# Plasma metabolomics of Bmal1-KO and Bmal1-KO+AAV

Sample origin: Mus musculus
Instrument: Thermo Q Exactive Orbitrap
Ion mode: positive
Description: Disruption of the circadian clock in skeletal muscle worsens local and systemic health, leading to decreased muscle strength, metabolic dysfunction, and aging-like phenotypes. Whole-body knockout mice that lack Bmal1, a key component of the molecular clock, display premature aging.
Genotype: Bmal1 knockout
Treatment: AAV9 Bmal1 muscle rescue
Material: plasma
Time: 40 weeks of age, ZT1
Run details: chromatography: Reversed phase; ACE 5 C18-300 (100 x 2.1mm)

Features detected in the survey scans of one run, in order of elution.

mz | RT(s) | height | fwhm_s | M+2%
204.086 | 53 | 1.3e5 | 4 | -
255.044 | 53 | 1.2e5 | 2 | -
137.059 | 53 | 1.0e5 | 2 | -
156.027 | 54 | 6.0e5 | 5 | -
245.016 | 54 | 5.2e5 | 3 | -
307.050 | 54 | 3.6e5 | 4 | -
111.044 | 54 | 3.1e5 | 3 | -
247.013 | 54 | 1.6e5 | 2 | -
83.050 | 54 | 1.2e5 | 3 | -
88.076 | 54 | 1.1e5 | 1 | -
131.533 | 54 | 1.1e5 | 2 | -
304.971 | 54 | 1.1e5 | 2 | -
85.065 | 54 | 1.0e5 | 5 | -
230.989 | 54 | 1.0e5 | 2 | -
165.075 | 54 | 6.2e5 | 3 | -
351.125 | 54 | 4.3e5 | 2 | -
231.097 | 54 | 1.9e5 | 3 | -
327.128 | 54 | 1.6e5 | 2 | -
246.984 | 54 | 1.4e5 | 2 | -
329.143 | 54 | 1.3e5 | 1 | -
192.046 | 54 | 9.9e4 | 1 | -
99.044 | 54 | 8.5e5 | 3 | -
159.062 | 54 | 7.3e5 | 3 | -
231.010 | 54 | 5.1e5 | 4 | -
81.034 | 54 | 3.1e5 | 3 | -
105.113 | 54 | 2.3e5 | 2 | -
323.024 | 54 | 2.1e5 | 4 | -
125.096 | 54 | 2.0e5 | 5 | -
268.966 | 54 | 1.4e5 | 4 | -
117.091 | 54 | 1.4e5 | 4 | -
249.027 | 54 | 1.0e5 | 2 | -
76.040 | 54 | 1.0e5 | 5 | -
150.997 | 54 | 4.1e5 | 2 | -
293.062 | 54 | 3.0e5 | 3 | -
182.048 | 54 | 2.7e5 | 2 | -
166.971 | 54 | 1.9e5 | 2 | -
252.992 | 54 | 1.8e5 | 3 | -
378.924 | 54 | 1.7e5 | 3 | -
307.099 | 54 | 1.2e5 | 2 | -
394.898 | 54 | 1.2e5 | 3 | -
186.828 | 54 | 1.0e5 | 1 | -
89.060 | 54 | 1.5e5 | 6 | -
123.117 | 54 | 1.3e5 | 7 | -
117.102 | 55 | 1.5e5 | 3 | -
329.032 | 55 | 1.4e5 | 4 | -
345.006 | 55 | 1.4e5 | 4 | -
117.068 | 55 | 8.8e5 | 3 | -
160.034 | 55 | 8.1e5 | 2 | -
176.008 | 55 | 2.6e5 | 2 | -
139.038 | 55 | 1.3e5 | 6 | -
121.101 | 55 | 1.2e5 | 3 | -
290.948 | 55 | 1.0e5 | 4 | -
318.115 | 55 | 1.0e5 | 2 | -
336.940 | 55 | 1.9e5 | 4 | -
188.175 | 55 | 1.4e5 | 2 | -
181.058 | 55 | 1.4e5 | 3 | -
325.112 | 55 | 1.3e5 | 4 | -
111.080 | 55 | 1.3e5 | 4 | -
392.901 | 55 | 1.1e5 | 3 | -
85.029 | 55 | 8.6e5 | 5 | -
197.089 | 55 | 3.4e5 | 4 | -
99.081 | 55 | 2.1e5 | 8 | -
300.107 | 55 | 1.6e5 | 3 | -
231.134 | 55 | 1.2e5 | 1 | -
124.075 | 55 | 2.0e5 | 2 | -
112.051 | 55 | 1.6e5 | 2 | -
134.027 | 56 | 3.1e5 | 2 | -
120.987 | 56 | 2.7e5 | 2 | -
286.114 | 56 | 2.1e5 | 4 | -
273.048 | 56 | 9.5e5 | 2 | -
213.063 | 56 | 7.3e5 | 2 | -
103.076 | 56 | 1.1e5 | 8 | -
198.097 | 56 | 5.3e5 | 6 | -
296.065 | 56 | 2.7e5 | 2 | -
263.061 | 56 | 1.3e5 | 1 | -
414.917 | 56 | 1.0e5 | 1 | -
356.959 | 56 | 2.6e5 | 1 | -
257.052 | 56 | 2.0e5 | 2 | -
321.000 | 56 | 2.0e5 | 1 | -
283.027 | 56 | 1.9e5 | 1 | -
340.985 | 56 | 1.7e5 | 1 | -
350.951 | 56 | 1.6e5 | 1 | -
159.969 | 56 | 1.5e5 | 4 | -
372.933 | 56 | 1.4e5 | 1 | -
335.093 | 56 | 1.1e5 | 1 | -
358.956 | 56 | 1.1e5 | 1 | -
152.022 | 56 | 1.0e5 | 2 | -
257.073 | 57 | 5.4e5 | 2 | -
334.977 | 57 | 5.3e5 | 1 | -
319.003 | 57 | 5.2e5 | 1 | -
441.108 | 57 | 4.9e5 | 1 | -
158.961 | 57 | 3.0e5 | 5 | -
299.001 | 57 | 2.4e5 | 1 | -
336.974 | 57 | 2.1e5 | 1 | -
365.105 | 57 | 2.1e5 | 2 | -
537.057 | 57 | 1.8e5 | 1 | -
521.083 | 57 | 1.6e5 | 1 | -
457.082 | 57 | 1.2e5 | 1 | -
184.058 | 57 | 1.2e5 | 1 | -
292.993 | 57 | 4.9e5 | 1 | -
